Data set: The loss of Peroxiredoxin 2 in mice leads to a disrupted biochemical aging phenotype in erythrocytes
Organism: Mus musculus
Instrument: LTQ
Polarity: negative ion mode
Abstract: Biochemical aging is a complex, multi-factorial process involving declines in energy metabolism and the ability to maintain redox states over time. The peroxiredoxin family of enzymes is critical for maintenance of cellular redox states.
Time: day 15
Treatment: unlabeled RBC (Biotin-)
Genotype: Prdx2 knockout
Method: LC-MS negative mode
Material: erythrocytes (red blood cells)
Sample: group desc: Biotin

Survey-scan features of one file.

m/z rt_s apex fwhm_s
371.7 281 1.8e3 6
355.6 281 1.7e3 5
461.5 281 1.6e3 7
304.1 281 1.6e3 9
335.5 281 1.5e3 7
534.7 281 1.4e3 6
524.1 282 8.6e3 2
274.3 282 2.9e3 4
419.4 282 2.2e3 4
476.7 282 2.1e3 3
480.1 282 2.0e3 4
536.8 282 1.8e3 5
407.5 282 1.8e3 5
379.1 282 1.4e3 6
668.2 282 1.3e3 5
506.2 282 1.3e3 4
330.8 282 6.9e3 4
326.7 282 3.7e3 5
546.1 282 3.0e3 3
378.7 282 2.7e3 4
396.5 282 2.4e3 7
504.5 282 2.2e3 5
414.4 282 2.1e3 2
593.2 282 2.1e3 3
352.7 282 2.0e3 6
408.5 282 1.9e3 10
522.4 282 1.9e3 4
263.2 282 1.7e3 6
583.9 282 1.4e3 5
687.6 282 1.3e3 4
579.9 282 1.3e3 4
677.0 282 2.5e3 4
350.6 282 2.5e3 22
543.2 282 2.1e3 5
505.3 282 2.0e3 2
520.5 282 1.9e3 5
486.4 282 1.6e3 4
735.0 282 1.4e3 3
512.6 282 1.3e3 4
322.3 282 1.3e3 6
538.6 282 1.3e3 7
446.2 283 2.5e3 3
395.6 283 2.4e3 4
371.3 283 2.3e3 3
350.9 283 2.3e3 4
315.6 283 2.1e3 5
618.6 283 1.7e3 9
422.9 283 1.7e3 3
450.7 283 1.6e3 10
400.2 283 1.5e3 2
336.0 283 1.5e3 4
609.6 283 1.4e3 3
590.7 283 1.4e3 3
570.3 283 1.4e3 8
574.7 283 1.3e3 8
652.7 283 1.3e3 2
592.2 283 2.9e3 7
454.6 283 2.4e3 4
258.5 283 2.3e3 9
341.2 283 2.0e3 4
555.6 283 1.9e3 1
434.0 283 1.8e3 6
453.3 283 1.4e3 4
631.1 283 1.3e3 4
411.7 283 1.3e3 4
392.4 284 1.8e3 5
443.6 284 1.7e3 4
617.6 284 1.3e3 5
561.1 284 1.3e3 4
522.9 284 1.3e3 6
436.8 284 2.1e3 6
460.5 284 1.9e3 6
595.5 284 1.8e3 5
397.4 284 1.7e3 14
442.0 284 1.5e3 4
324.2 284 1.4e3 3
492.5 284 1.3e3 4
445.2 284 1.3e3 4
502.4 285 3.4e3 8
367.4 285 2.8e3 3
373.4 285 2.4e3 7
365.3 285 2.4e3 5
532.5 285 1.9e3 6
323.2 285 1.8e3 8
602.1 285 1.7e3 5
818.3 285 1.5e3 5
495.7 285 1.5e3 4
488.3 285 1.5e3 4
608.7 285 1.4e3 5
463.6 285 1.3e3 12
374.5 285 2.4e3 3
396.9 285 2.0e3 6
606.2 285 1.4e3 3
508.8 285 1.3e3 3
433.3 286 2.5e3 6
455.6 286 2.3e3 10
401.8 286 1.7e3 9
418.3 286 5.0e3 6
370.6 286 2.9e3 11
431.0 286 2.2e3 1
435.4 286 2.0e3 6
384.1 286 1.8e3 4
454.0 286 1.7e3 3
484.0 286 1.7e3 3
477.4 286 1.5e3 5
416.3 286 1.5e3 2
493.6 286 1.5e3 5
451.6 286 1.5e3 4
795.2 286 1.5e3 4
452.8 286 1.3e3 5
699.9 286 1.3e3 4
122.3 287 1.3e4 20
445.4 287 2.0e3 6
342.3 287 1.9e3 4
446.5 287 1.8e3 5
805.0 287 1.5e3 4
360.5 287 1.3e3 2
498.5 287 1.3e3 9
678.2 287 1.3e3 3
524.4 287 4.2e3 5
438.1 287 3.4e3 2
462.7 287 2.8e3 3
382.5 287 1.6e3 3
472.7 287 1.5e3 2
467.1 287 1.3e3 4
629.1 287 1.3e3 5
424.1 287 1.1e4 2
568.4 287 2.0e3 2
564.6 287 1.8e3 7
431.7 287 1.5e3 4
577.5 287 1.5e3 2
449.8 287 1.3e3 11
669.3 287 1.3e3 5
417.0 288 2.9e3 10
250.2 288 2.4e3 8
858.8 288 2.4e3 4
429.8 288 2.0e3 2
412.6 288 1.9e3 2
584.8 288 1.6e3 4
562.7 288 1.5e3 9
607.8 288 1.3e3 6
111.2 288 3.8e3 6
348.8 288 2.8e3 9
418.7 288 2.4e3 2
484.6 288 2.4e3 17
371.8 288 2.1e3 5
592.6 288 1.8e3 3
542.8 288 1.8e3 5
476.3 288 1.8e3 9
550.8 288 1.4e3 4
380.0 289 4.8e3 2
442.6 289 2.7e3 5
308.4 289 2.6e3 2
482.5 289 2.4e3 13
384.9 289 1.9e3 6
500.6 289 1.6e3 20
591.5 289 1.4e3 3
395.2 289 1.4e3 4
703.1 289 1.4e3 5
682.3 289 1.4e3 4
579.7 289 1.3e3 8
310.4 289 2.6e3 6
439.9 289 2.5e3 5
288.9 289 2.3e3 8
414.5 289 1.7e3 5
302.3 289 1.6e3 10
558.5 289 1.5e3 5
410.9 289 1.4e3 5
298.4 290 4.8e3 4
398.6 290 2.7e3 12
432.9 290 2.5e3 10
342.8 290 2.4e3 7
507.0 290 2.1e3 9
413.4 290 2.0e3 10
422.5 290 2.0e3 3
494.6 290 1.7e3 2
470.7 290 1.7e3 4
346.8 290 1.7e3 4
416.5 290 1.6e3 3
520.9 290 1.4e3 4
754.8 290 1.3e3 2
586.4 290 1.3e3 10
206.3 290 3.1e3 3
453.8 290 2.3e3 4
520.4 290 2.1e3 4
456.5 290 2.1e3 11
457.7 290 1.8e3 3
670.8 290 1.8e3 3
540.2 290 1.5e3 4
531.4 290 1.4e3 11
266.4 291 7.6e3 2
440.5 291 5.6e3 18
156.2 291 2.7e3 15
504.7 291 1.9e3 4
389.1 291 1.6e3 7
525.8 291 1.6e3 3
490.1 291 1.6e3 4
475.8 291 1.5e3 3
544.4 291 1.3e3 12
345.5 291 9.6e3 3
250.8 291 8.9e3 25
439.4 291 2.1e3 5
448.4 291 1.5e3 7
471.8 291 1.5e3 2
535.3 291 1.5e3 4
460.1 291 1.5e3 5
238.1 292 9.8e3 2
344.6 292 8.8e3 2
342.5 292 5.8e3 2
264.4 292 3.5e3 3
341.5 292 3.3e3 4
365.2 292 3.0e3 4
273.1 292 2.9e3 3
275.0 292 2.7e3 6
338.4 292 2.6e3 4
259.1 292 2.5e3 4
222.2 292 2.4e3 3
396.6 292 2.4e3 4
572.3 292 2.4e3 3
140.2 292 2.2e3 4
546.5 292 1.7e3 9
405.9 292 1.3e3 3
482.8 292 1.3e3 6
370.5 292 4.0e3 3
337.4 292 2.3e3 5
454.6 292 2.1e3 5
335.4 292 2.0e3 4
336.5 292 1.9e3 2
719.8 292 1.4e3 4
349.8 292 1.3e3 3
407.7 292 1.3e3 7
413.8 292 2.5e3 2
181.1 293 5.4e3 51
217.0 293 2.8e3 5
142.2 293 2.5e3 9
419.1 293 2.4e3 3
395.7 293 2.0e3 3
400.0 293 1.8e3 3
428.8 293 1.7e3 3
462.4 293 1.7e3 8
518.4 293 1.5e3 5
490.8 293 1.5e3 4
372.4 293 4.7e3 7
516.4 293 3.8e3 3
322.5 293 2.6e3 3
371.2 293 2.2e3 8
570.3 293 2.1e3 2
474.2 293 1.9e3 4
324.6 293 1.7e3 3
544.1 293 1.4e3 4
304.6 293 1.4e3 3
390.1 293 1.4e3 7
464.0 293 1.4e3 3
543.2 293 1.3e3 3
337.0 294 2.2e3 2
476.8 294 2.1e3 5
352.2 294 2.0e3 6
483.4 294 1.8e3 5
263.1 294 1.7e3 3
394.6 294 1.5e3 9
590.9 294 1.3e3 5
446.2 294 2.4e3 3
409.0 294 2.1e3 5
615.4 294 1.4e3 2
355.2 295 3.7e3 4
479.6 295 2.9e3 6
397.6 295 2.6e3 6
431.9 295 2.5e3 2
260.2 295 2.1e3 4
572.7 295 1.5e3 4
252.0 295 1.2e4 2
343.0 295 8.7e3 3
325.2 295 8.5e3 2
210.1 295 7.8e3 1
685.3 295 6.5e3 1
461.1 295 5.6e3 2
816.4 295 5.0e3 3
249.2 295 4.7e3 3
202.3 295 4.4e3 4
642.5 295 4.3e3 2
270.3 295 4.2e3 14
315.2 295 4.2e3 2
327.3 295 4.1e3 7
606.3 295 4.1e3 1
326.7 295 4.0e3 7
354.3 295 3.8e3 4
434.1 295 3.7e3 4
489.8 295 3.5e3 2
486.6 295 3.3e3 5
469.2 295 3.3e3 3
387.4 295 3.2e3 5
509.2 295 3.1e3 2
221.1 295 3.0e3 3
808.9 295 2.9e3 4
292.2 295 2.8e3 3
507.4 295 2.6e3 2
449.7 295 2.4e3 3
667.3 295 2.3e3 7
639.4 295 2.2e3 3
534.0 295 2.0e3 3
807.3 295 2.0e3 2
878.3 295 1.9e3 3
421.9 295 1.9e3 4
441.1 295 1.8e3 2
683.3 295 1.6e3 2
687.4 295 1.6e3 11
876.9 295 1.5e3 2
604.0 295 1.5e3 2
526.3 295 1.4e3 3
496.1 295 1.4e3 3
844.2 295 1.4e3 5
672.8 295 1.3e3 3
334.6 295 8.6e3 30
330.6 295 7.3e3 4
303.0 295 6.2e3 4
261.3 295 4.9e3 3
820.6 295 4.6e3 3
265.1 295 4.0e3 8
308.7 295 3.8e3 2
585.9 295 3.6e3 2
552.2 295 3.5e3 3
307.3 295 2.9e3 2
204.2 295 2.9e3 11
556.0 295 2.9e3 4
652.2 295 2.8e3 4
512.6 295 2.6e3 5
675.3 295 2.6e3 2
608.8 295 2.5e3 3
754.8 295 2.4e3 2
674.5 295 2.4e3 3
547.2 295 2.3e3 3
728.3 295 2.3e3 3
354.1 295 2.1e3 4
673.4 295 1.9e3 2
660.6 295 1.8e3 4
369.4 295 1.6e3 3
496.9 295 1.5e3 5
251.0 296 9.6e3 8
356.8 296 6.0e3 3
234.2 296 5.3e3 3
372.8 296 4.1e3 24
545.5 296 3.5e3 3
358.4 296 3.3e3 3
341.1 296 3.1e3 3
302.1 296 2.9e3 2
323.2 296 2.7e3 8
368.7 296 2.7e3 2
385.2 296 2.7e3 4
322.2 296 2.3e3 2
518.8 296 2.2e3 4
445.6 296 2.2e3 3
849.5 296 1.9e3 3
461.8 296 1.9e3 6
730.4 296 1.9e3 2
476.4 296 1.6e3 2
472.2 296 1.5e3 3
822.2 296 1.5e3 2
478.6 296 1.5e3 3
349.5 296 1.4e3 3
520.5 296 1.4e3 5
662.9 296 1.3e3 7
376.3 296 1.2e4 2
266.3 296 6.7e3 2
480.2 296 6.1e3 2
418.3 296 5.7e3 3
605.9 296 4.6e3 1
300.4 296 4.6e3 4
265.5 296 4.4e3 3
272.5 296 4.3e3 4
386.9 296 3.1e3 5
460.2 296 2.9e3 2
562.2 296 1.6e3 4
688.7 296 1.4e3 3
477.5 296 1.4e3 6
436.4 296 1.3e3 3
242.5 297 1.0e4 3
274.8 297 2.6e3 4
385.8 297 2.5e3 4
423.7 297 1.9e3 5
483.2 297 1.5e3 3
786.9 297 1.3e3 1
415.0 297 2.6e3 5
391.1 297 2.4e3 4
404.4 297 2.2e3 10
833.3 297 2.0e3 2
424.4 297 1.7e3 4
722.3 297 1.5e3 4
420.4 297 1.3e3 2
360.2 297 9.1e3 2
373.2 297 4.2e3 3
357.9 297 3.2e3 5
363.8 297 2.5e3 2
574.3 297 2.1e3 3
406.4 297 1.6e3 8
351.2 297 1.3e3 2
347.3 298 2.6e3 3
821.3 298 1.8e3 3
382.9 298 1.6e3 3
466.6 298 1.4e3 3
357.2 298 3.9e3 3
